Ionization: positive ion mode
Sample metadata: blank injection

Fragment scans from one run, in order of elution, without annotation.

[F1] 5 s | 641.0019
strong (>30%): 602.0189

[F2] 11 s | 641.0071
strong (>30%): 603.0523 602.0194

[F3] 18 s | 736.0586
strong (>30%): 644.0098
medium (5-30%): 645.0145 622.0287 115.0379
weak (<5%): 705.9755 646.0189

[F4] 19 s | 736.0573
strong (>30%): 644.0104
medium (5-30%): 645.0115 622.0367 115.0364
weak (<5%): 131.0016 113.1049

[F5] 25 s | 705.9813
strong (>30%): 705.9792 644.0110
medium (5-30%): 645.0115 622.0298 602.0222
weak (<5%): 84.9603

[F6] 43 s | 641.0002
strong (>30%): 602.0201

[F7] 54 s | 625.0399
strong (>30%): 622.0290
medium (5-30%): 623.0320 540.0061
weak (<5%): 558.0175 477.9901 475.9947 455.9881 393.9717

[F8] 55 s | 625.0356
strong (>30%): 622.0289
medium (5-30%): 623.0321 540.0063
weak (<5%): 558.0164 477.9894 475.9946 455.9881 393.9718

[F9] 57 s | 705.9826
strong (>30%): 705.9735 644.0114
medium (5-30%): 685.9625 645.0154 622.0290 602.0317
weak (<5%): 562.7900

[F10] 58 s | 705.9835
strong (>30%): 644.0107
medium (5-30%): 705.9774 645.0054 622.0203 602.0217 581.9947

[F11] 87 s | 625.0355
strong (>30%): 622.0288
medium (5-30%): 623.0316 540.0063
weak (<5%): 558.0166 477.9898 475.9940 393.9712

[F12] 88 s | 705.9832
strong (>30%): 705.9800 644.0093
medium (5-30%): 685.9939 645.0125 622.0139 602.0240

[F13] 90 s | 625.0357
strong (>30%): 622.0287
medium (5-30%): 623.0318 540.0067
weak (<5%): 558.0178 477.9899 475.9933 455.9874 393.9708

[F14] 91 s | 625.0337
strong (>30%): 622.0289
medium (5-30%): 623.0317 540.0063
weak (<5%): 558.0166 477.9897 475.9942 455.9876 393.9706

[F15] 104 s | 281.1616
strong (>30%): 151.0400
medium (5-30%): 281.1597 222.1140 152.0438
weak (<5%): 223.1200 221.1293 201.0452

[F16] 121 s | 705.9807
strong (>30%): 644.0115
medium (5-30%): 705.9797 645.0104 622.0336 602.0216

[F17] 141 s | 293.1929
strong (>30%): 202.1091 145.0504 102.0927
medium (5-30%): 203.1126 193.1372 151.0400 123.1174 101.0254 84.0822 81.0712

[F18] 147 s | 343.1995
strong (>30%): 202.1073 145.0496
medium (5-30%): 203.1124 143.0945 131.0028 123.1187 102.0931 101.0242 84.0821 81.0725

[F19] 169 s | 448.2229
strong (>30%): 353.1859 147.0447
medium (5-30%): 354.1883 270.1101 269.1054 207.1528 151.0414 136.0774
weak (<5%): 268.0943 148.0472

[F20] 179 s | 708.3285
strong (>30%): 708.3254 614.2941 613.2899 396.1818 151.0398
medium (5-30%): 615.2927 611.2700 467.2534 410.1963 397.1851

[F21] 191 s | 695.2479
strong (>30%): 151.0401
medium (5-30%): 471.1439 309.1114 277.0860 259.0979 193.0500 152.0434 151.0752 137.0609
weak (<5%): 211.0609

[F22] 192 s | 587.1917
strong (>30%): 175.0386 151.0399
medium (5-30%): 587.1917 463.1380 417.1344 339.0873 321.0785 311.0919 283.0988 137.0616

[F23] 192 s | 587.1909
strong (>30%): 151.0397 137.0600
medium (5-30%): 558.0176 339.0871 321.1110 297.1126 259.0956 257.0822 231.0661 175.0388

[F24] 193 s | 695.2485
strong (>30%): 151.0397
medium (5-30%): 471.1422 309.1117 259.0972 152.0441 137.0603
weak (<5%): 321.1108 277.0854 193.0513 175.0753

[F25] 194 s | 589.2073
strong (>30%): 151.0398 137.0606
medium (5-30%): 463.1374 321.1133 297.1129 231.0658 199.0398 189.0548 175.0388 152.0424

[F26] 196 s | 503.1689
strong (>30%): 503.1660 151.0406
medium (5-30%): 501.1196 152.0439
weak (<5%): 368.1093

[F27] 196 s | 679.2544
strong (>30%): 151.0393 137.0610
medium (5-30%): 339.1231 326.1166 321.1148 309.1115 308.1038 307.0983 217.0857 152.0443

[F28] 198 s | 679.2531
strong (>30%): 151.0405
medium (5-30%): 537.1868 339.1224 326.1157 321.1111 311.0986 307.0973 259.0974 152.0439 137.0598

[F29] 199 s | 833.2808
strong (>30%): 151.0387
medium (5-30%): 681.2361 663.2303 497.1639 391.1124 381.1362 260.0993 259.0992 153.0549 152.0430

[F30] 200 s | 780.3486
strong (>30%): 635.3160 634.3128
medium (5-30%): 780.3503 636.3159 616.2983 396.1811 208.0978 147.0452
weak (<5%): 410.1962 151.0393

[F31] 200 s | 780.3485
strong (>30%): 635.3156 634.3124 208.0972
medium (5-30%): 780.3484 636.3217 617.3051 616.3023 396.1777 151.0391 147.0454

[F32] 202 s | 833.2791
strong (>30%): 151.0394
medium (5-30%): 682.2338 681.2336 259.0957 153.0549 152.0428
weak (<5%): 663.2134 497.1605 339.1242 325.1064

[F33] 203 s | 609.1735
strong (>30%): 609.1710 151.0404
medium (5-30%): 565.1832
weak (<5%): 566.1812 458.1302 429.1277 410.1929 188.1052 179.0706 151.0767

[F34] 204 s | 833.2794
strong (>30%): 151.0399
medium (5-30%): 682.2361 681.2330 325.1145 153.0535 152.0441
weak (<5%): 497.1648 365.1377 299.0916 259.0982

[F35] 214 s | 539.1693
strong (>30%): 539.1667 191.0716 151.0399
medium (5-30%): 349.1447 335.1273 333.1133 321.1135 317.1183 175.0758 137.0616

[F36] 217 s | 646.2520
strong (>30%): 297.1131
medium (5-30%): 521.1957 347.1288 335.1282 333.1132 321.1128 298.1162 201.0917 187.0763 137.0607

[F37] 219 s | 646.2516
strong (>30%): 297.1133
medium (5-30%): 347.1281 335.1282 333.1135 321.1129 298.1164 201.0922 187.0760 175.0760 137.0604

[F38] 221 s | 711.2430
strong (>30%): 367.1518 151.0396
medium (5-30%): 368.1560
weak (<5%): 562.2937 544.2817 481.1661 385.1611 385.1096 152.0443 137.0605

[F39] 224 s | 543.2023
strong (>30%): 151.0402
medium (5-30%): 417.1350 369.0319 322.1152 318.1197 280.9979 279.0010 277.0011 191.0719 152.0438

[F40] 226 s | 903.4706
strong (>30%): 903.4689
medium (5-30%): 151.0391
weak (<5%): 901.4490 497.1599 496.1667 259.0937 225.0764 152.0422 147.0646

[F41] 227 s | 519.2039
strong (>30%): 233.0821 151.0392
medium (5-30%): 473.1971 317.1193 311.1308 234.0843 205.0854 159.0818 151.0739 137.0608

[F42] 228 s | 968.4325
strong (>30%): 823.3981 822.3951
medium (5-30%): 968.4335 824.4032 820.3825 465.2424 397.1841 396.1811
weak (<5%): 821.3879 147.0457

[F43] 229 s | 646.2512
strong (>30%): 297.1131
medium (5-30%): 521.1958 347.1278 335.1287 333.1122 321.1132 298.1165 201.0925 187.0764 137.0606

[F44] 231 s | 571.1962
strong (>30%): 151.0400 137.0610
medium (5-30%): 571.1951 525.1921 401.1382 390.1465 389.1372 362.1167 199.0755 175.0403

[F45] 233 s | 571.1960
strong (>30%): 388.1301 362.1144 151.0399 137.0608
medium (5-30%): 571.1949 525.1869 432.1187 389.1359 259.0990 175.0394

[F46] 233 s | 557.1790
strong (>30%): 557.1782
medium (5-30%): 151.0406
weak (<5%): 391.1143 373.1013 367.1592 309.1094 175.0410 165.0915 137.0582 133.0648

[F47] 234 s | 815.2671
strong (>30%): 153.0554 151.0404
medium (5-30%): 815.2603 663.2232 662.2137 325.1070 293.0810 154.0597 152.0437 137.0635

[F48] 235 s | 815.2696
strong (>30%): 153.0558 151.0399
medium (5-30%): 663.2206 662.2076 499.1685 351.1267 327.0869 326.1101 325.1098 152.0410

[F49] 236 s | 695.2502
strong (>30%): 151.0397
medium (5-30%): 693.2365 514.1683 340.1299 339.1248 311.1263 308.1021 307.0963 233.0816 137.0593

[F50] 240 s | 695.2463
strong (>30%): 151.0401
medium (5-30%): 693.2308 497.1573 362.1168 351.1277 259.0970 233.0818 152.0425 151.0754 137.0607

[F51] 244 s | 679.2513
strong (>30%): 151.0399 137.0605
medium (5-30%): 679.2518 677.2348 527.2039 363.1245 339.1254 297.1137 259.0987 153.0561

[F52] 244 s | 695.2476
strong (>30%): 151.0394
medium (5-30%): 693.2401 353.1013 339.1232 326.1147 325.1026 259.0968 152.0421 151.0752 137.0607

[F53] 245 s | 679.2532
strong (>30%): 151.0396 137.0605
medium (5-30%): 677.2345 509.1937 437.1938 351.1255 339.1230 325.1098 307.0979 293.0839

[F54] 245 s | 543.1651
strong (>30%): 391.1183 151.0401
medium (5-30%): 438.1982 437.1924 392.1172 365.1317 364.1270 363.1255 341.1377 152.0416

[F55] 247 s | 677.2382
strong (>30%): 677.2330 325.1080 319.0974 293.0815 151.0398
medium (5-30%): 526.1966 437.1915 351.1234 323.1282 137.0600

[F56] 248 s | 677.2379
strong (>30%): 677.2350 526.1954 325.1089 293.0825 151.0402
medium (5-30%): 527.2039 364.1330 351.1255 319.0988 137.0593

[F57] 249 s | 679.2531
strong (>30%): 527.2057 365.1350 364.1317 337.1447 151.0401 137.0606
medium (5-30%): 526.1990 325.1088 297.1127 293.0824

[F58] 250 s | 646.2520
strong (>30%): 335.1276 333.1128 297.1136 201.0917 187.0762 137.0612
medium (5-30%): 347.1276 321.1126 298.1160 175.0770

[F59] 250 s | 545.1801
strong (>30%): 364.1298 151.0400
medium (5-30%): 543.1646 516.1778 365.1363 337.1058 333.1128 221.1173 152.0427 137.0605

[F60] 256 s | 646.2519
strong (>30%): 297.1128 201.0915 187.0759 137.0611
medium (5-30%): 347.1299 335.1294 333.1137 321.1122 299.1272 298.1156

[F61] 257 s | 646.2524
strong (>30%): 333.1132 297.1127 201.0914 187.0768 137.0610
medium (5-30%): 521.1935 347.1273 335.1289 299.1299 298.1154

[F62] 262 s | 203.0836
strong (>30%): 197.0134 179.0031 160.9916 137.0605 123.0452
medium (5-30%): 180.0054 161.9941 158.0299 145.0658 105.0374

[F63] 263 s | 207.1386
strong (>30%): 197.0133 179.0019 160.9925 137.0605 123.0450
medium (5-30%): 151.0092 133.0657 124.0483 122.0363 105.0714

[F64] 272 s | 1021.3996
strong (>30%): 151.0399
medium (5-30%): 515.1733 498.1616 497.1580 353.1443 338.1443 337.1420 307.0970 203.1075 137.0588

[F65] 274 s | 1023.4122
strong (>30%): 497.1633 151.0399
medium (5-30%): 1023.4130 872.3741 871.3649 681.2252 498.1669 259.0989 152.0439 137.0619

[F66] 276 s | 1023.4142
strong (>30%): 151.0397
medium (5-30%): 872.3699 871.3699 689.2457 515.1704 498.1613 497.1607 325.1414 259.0960 137.0612

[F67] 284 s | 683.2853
strong (>30%): 353.1029 321.0765
medium (5-30%): 354.1063 339.1216 322.0824 311.1682 205.1244 175.1141 151.0398 137.0615

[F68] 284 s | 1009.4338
strong (>30%): 483.1802 151.0397
medium (5-30%): 622.0225 501.1890 484.1862 341.1776 217.1248 205.1237 152.0419 137.0600

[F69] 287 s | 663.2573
strong (>30%): 337.1444
medium (5-30%): 661.2416 622.0247 339.1229 338.1473 327.1140 326.1203 309.1528 151.0421 137.0589

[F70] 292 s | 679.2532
strong (>30%): 325.1430 151.0404
medium (5-30%): 679.2491 353.1387 339.1280 326.1470 293.1200 261.0895 137.0627
weak (<5%): 310.1207

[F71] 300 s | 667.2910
strong (>30%): 339.1234 326.1156 203.1056 159.0815 151.0756 137.0608 135.0452
medium (5-30%): 667.2888 622.0316 191.1079

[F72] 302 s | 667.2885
strong (>30%): 622.0265 339.1216 137.0604
medium (5-30%): 665.2734 307.0994 203.1078 177.0905 165.0931 151.0763 151.0398

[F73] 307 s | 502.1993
strong (>30%): 502.1981
medium (5-30%): 487.1709 378.1469 364.1326 340.1295 151.0772 137.0620
weak (<5%): 217.0886 163.0743 151.0406

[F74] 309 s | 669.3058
strong (>30%): 669.3032 622.0262 326.1168 311.1658 189.1282 175.1133 151.0776
medium (5-30%): 205.1223 151.0397 135.0422

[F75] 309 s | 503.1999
strong (>30%): 219.1759
medium (5-30%): 503.2065 340.1331 285.0237 220.1787 156.0143 151.0397 108.0448
weak (<5%): 217.0865 137.0608

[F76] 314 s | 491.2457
strong (>30%): 189.0922 137.0609
medium (5-30%): 299.1268 205.1212 175.0762 163.0770 159.0830 151.0747 133.0663 131.0502

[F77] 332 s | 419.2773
strong (>30%): 419.2768
medium (5-30%): 417.2267 293.1398 277.0683 129.0534
weak (<5%): 393.1922 333.1668

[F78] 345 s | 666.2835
strong (>30%): 341.1364 340.1312
medium (5-30%): 664.4709 622.0283 339.1256 327.1600 309.2027 203.1072 151.0742 137.0602

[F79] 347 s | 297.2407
strong (>30%): 297.2406
medium (5-30%): 213.8886 192.8736 115.9671
weak (<5%): 123.1174

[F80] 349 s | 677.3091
strong (>30%): 677.3074 351.1572 349.1418 159.0426
medium (5-30%): 352.1592 350.1462 213.0892 160.0451
weak (<5%): 349.1070 214.0927

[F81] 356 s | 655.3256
strong (>30%): 205.1233 137.0610
medium (5-30%): 207.1024 206.1255 191.1074 175.0765 173.0963 159.0811 153.0536 138.0637

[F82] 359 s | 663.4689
strong (>30%): 663.4643
medium (5-30%): 622.0235
weak (<5%): 151.0776

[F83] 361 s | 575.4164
strong (>30%): 575.4130
medium (5-30%): 413.3789 395.3665
weak (<5%): 414.3809 396.3693 173.1340 151.1506 149.1312 147.1173 95.0868

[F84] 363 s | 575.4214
strong (>30%): 575.4134
medium (5-30%): 414.3830 413.3794 396.3710 395.3667 173.1346 159.1184
weak (<5%): 213.1648 163.1515 161.1361

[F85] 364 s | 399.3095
strong (>30%): 399.3094
medium (5-30%): 117.9607 115.9637
weak (<5%): 331.9573 151.9428 133.9753 119.9573 118.9652 116.9720 100.9571

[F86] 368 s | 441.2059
strong (>30%): 376.1005 375.1094 374.1011 373.1299 359.1516 342.1115
medium (5-30%): 416.1897 398.1776 344.1255 325.1227

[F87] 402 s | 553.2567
strong (>30%): 553.2554 550.6316
medium (5-30%): 551.6326 419.1796 142.9383

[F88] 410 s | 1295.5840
strong (>30%): 660.2900 659.2865
medium (5-30%): 661.2935 637.3062
weak (<5%): 638.3073 581.2444

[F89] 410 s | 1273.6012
strong (>30%): 638.3076 637.3055 581.2422
medium (5-30%): 659.2890 639.3101 582.2458
weak (<5%): 640.3109 525.1839

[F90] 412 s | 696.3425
strong (>30%): 659.2873
medium (5-30%): 660.2880 637.3039 581.2413
weak (<5%): 638.3171 582.2379 524.5016

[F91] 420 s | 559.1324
strong (>30%): 559.1307
weak (<5%): 184.8907

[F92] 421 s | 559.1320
strong (>30%): 559.1319
weak (<5%): 357.0723

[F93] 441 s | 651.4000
strong (>30%): 651.3963 616.4274 615.4203
medium (5-30%): 649.3842 617.4266 613.4131
weak (<5%): 618.4398 614.4177 371.1710

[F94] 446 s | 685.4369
strong (>30%): 685.4348
weak (<5%): 133.0843

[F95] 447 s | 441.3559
strong (>30%): 441.3571
medium (5-30%): 352.6815

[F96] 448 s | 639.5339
strong (>30%): 357.2797
medium (5-30%): 637.5143 636.4436 358.2831 339.2698 283.2656 261.1837 247.1741 215.1837 135.1162

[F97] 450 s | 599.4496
strong (>30%): 599.4500
medium (5-30%): 371.1651
weak (<5%): 213.0153

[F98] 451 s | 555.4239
strong (>30%): 555.4252
medium (5-30%): 552.6340
weak (<5%): 553.2903 226.9536

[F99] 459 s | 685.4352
strong (>30%): 685.4353

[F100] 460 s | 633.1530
strong (>30%): 633.1486
medium (5-30%): 357.0715 355.0670
weak (<5%): 362.0267 356.0747 301.0590 287.0067 269.0014 266.9957 223.0633
